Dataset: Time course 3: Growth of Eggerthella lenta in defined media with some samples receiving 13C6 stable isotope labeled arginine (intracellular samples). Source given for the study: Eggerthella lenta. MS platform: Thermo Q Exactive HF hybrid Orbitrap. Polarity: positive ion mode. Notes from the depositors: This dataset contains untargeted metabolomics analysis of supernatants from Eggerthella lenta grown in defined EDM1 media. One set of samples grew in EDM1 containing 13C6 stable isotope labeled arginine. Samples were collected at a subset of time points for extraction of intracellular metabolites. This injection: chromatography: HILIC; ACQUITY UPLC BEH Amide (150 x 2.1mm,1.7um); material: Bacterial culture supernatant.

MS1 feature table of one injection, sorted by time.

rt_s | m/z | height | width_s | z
188 | 214.2118 | 3.9e4 | 11 | -
188 | 170.1542 | 3.2e4 | 7 | -
188 | 145.1701 | 3.1e4 | 13 | -
188 | 542.7006 | 3.0e4 | 10 | -
188 | 248.8633 | 2.9e4 | 2 | -
188 | 214.0317 | 2.9e5 | 10 | 1
188 | 183.9851 | 1.1e5 | 5 | -
188 | 196.1205 | 7.6e4 | 19 | -
188 | 140.9668 | 5.0e4 | 5 | -
188 | 343.2123 | 3.5e4 | 8 | -
188 | 165.1138 | 3.3e4 | 13 | -
188 | 152.0474 | 3.1e4 | 5 | -
189 | 184.5400 | 3.8e4 | 12 | -
189 | 90.0915 | 3.4e4 | 9 | -
190 | 198.1769 | 2.8e5 | 17 | -
190 | 278.2332 | 2.1e5 | 5 | -
190 | 141.9535 | 1.5e5 | 7 | -
190 | 215.1053 | 1.2e5 | 14 | -
190 | 96.9611 | 1.1e5 | 19 | -
190 | 196.1559 | 1.1e5 | 8 | -
190 | 144.9769 | 9.2e4 | 10 | -
190 | 198.1952 | 1.1e5 | 33 | -
190 | 141.9908 | 6.6e4 | 5 | -
190 | 139.9926 | 4.1e4 | 6 | -
190 | 437.7969 | 3.4e4 | 8 | -
191 | 214.1259 | 5.1e4 | 8 | -
192 | 84.9458 | 2.9e4 | 11 | -
192 | 198.1598 | 2.9e4 | 4 | -
193 | 304.9024 | 3.0e4 | 4 | -
193 | 214.0572 | 6.9e4 | 5 | -
193 | 394.3530 | 3.8e4 | 5 | -
193 | 195.3986 | 3.3e4 | 4 | -
194 | 99.0554 | 6.4e4 | 49 | -
194 | 99.0134 | 4.1e4 | 5 | -
194 | 198.1341 | 3.2e4 | 12 | -
194 | 183.0015 | 5.3e4 | 34 | -
194 | 181.1701 | 4.6e4 | 82 | -
194 | 198.1740 | 4.3e4 | 4 | -
194 | 206.0669 | 3.2e4 | 2 | -
194 | 215.0749 | 3.1e4 | 13 | -
195 | 99.0138 | 5.8e4 | 5 | -
195 | 233.1220 | 5.2e4 | 49 | -
196 | 214.0350 | 2.2e5 | 4 | -
196 | 196.1615 | 2.1e5 | 13 | -
196 | 196.2224 | 4.7e4 | 11 | -
196 | 320.8852 | 3.1e4 | 4 | -
196 | 196.2199 | 7.4e4 | 25 | -
197 | 140.9664 | 5.2e4 | 7 | -
197 | 221.9933 | 3.4e4 | 11 | -
197 | 64.0160 | 3.3e4 | 10 | -
197 | 153.1389 | 3.1e4 | 5 | -
197 | 65.0262 | 2.9e4 | 8 | -
197 | 214.1225 | 9.1e4 | 5 | -
197 | 110.5219 | 5.1e4 | 11 | -
197 | 464.7233 | 4.0e4 | 40 | -
197 | 99.9692 | 3.9e4 | 3 | -
197 | 90.5071 | 3.8e4 | 5 | -
197 | 182.1539 | 3.0e4 | 4 | -
198 | 158.0349 | 4.3e4 | 6 | -
198 | 230.2477 | 3.6e4 | 7 | -
199 | 234.1153 | 5.3e4 | 34 | -
199 | 91.0292 | 3.7e4 | 10 | -
199 | 98.0137 | 3.3e4 | 11 | -
199 | 302.9164 | 3.1e4 | 5 | -
200 | 245.0961 | 1.9e5 | 9 | -
200 | 141.9535 | 1.6e5 | 8 | -
200 | 196.1560 | 9.2e4 | 10 | -
200 | 99.9690 | 4.9e4 | 4 | -
200 | 290.1533 | 4.4e4 | 9 | -
200 | 215.0356 | 3.5e4 | 7 | -
200 | 196.1782 | 2.2e5 | 21 | -
200 | 196.1592 | 2.2e5 | 87 | -
200 | 141.9524 | 1.9e5 | 21 | -
200 | 338.3420 | 8.2e4 | 8 | -
200 | 239.1494 | 6.8e4 | 93 | -
200 | 288.2899 | 4.9e4 | 14 | -
200 | 106.0500 | 4.8e4 | 25 | -
200 | 151.0967 | 4.7e4 | 18 | -
200 | 97.9652 | 4.6e4 | 8 | -
200 | 337.1214 | 4.0e4 | 8 | -
200 | 104.9591 | 3.7e4 | 15 | -
200 | 194.1591 | 3.5e4 | 4 | -
200 | 536.1663 | 3.1e4 | 4 | -
200 | 304.9022 | 3.0e4 | 5 | -
201 | 214.0706 | 3.6e5 | 7 | -
201 | 196.1527 | 9.0e4 | 6 | -
201 | 377.9573 | 5.5e4 | 5 | -
201 | 194.1181 | 4.5e4 | 38 | -
201 | 77.9989 | 4.5e4 | 47 | -
201 | 181.0970 | 3.2e4 | 8 | -
201 | 99.0918 | 3.1e4 | 13 | -
201 | 99.0137 | 5.8e4 | 4 | -
201 | 144.9929 | 4.6e4 | 23 | -
201 | 176.9599 | 3.9e4 | 55 | -
202 | 237.0061 | 2.8e5 | 6 | -
202 | 214.1495 | 2.5e5 | 4 | -
202 | 114.9564 | 1.6e5 | 98 | -
202 | 197.1682 | 9.2e4 | 14 | -
202 | 187.9814 | 5.2e4 | 6 | -
202 | 141.9910 | 4.8e4 | 5 | -
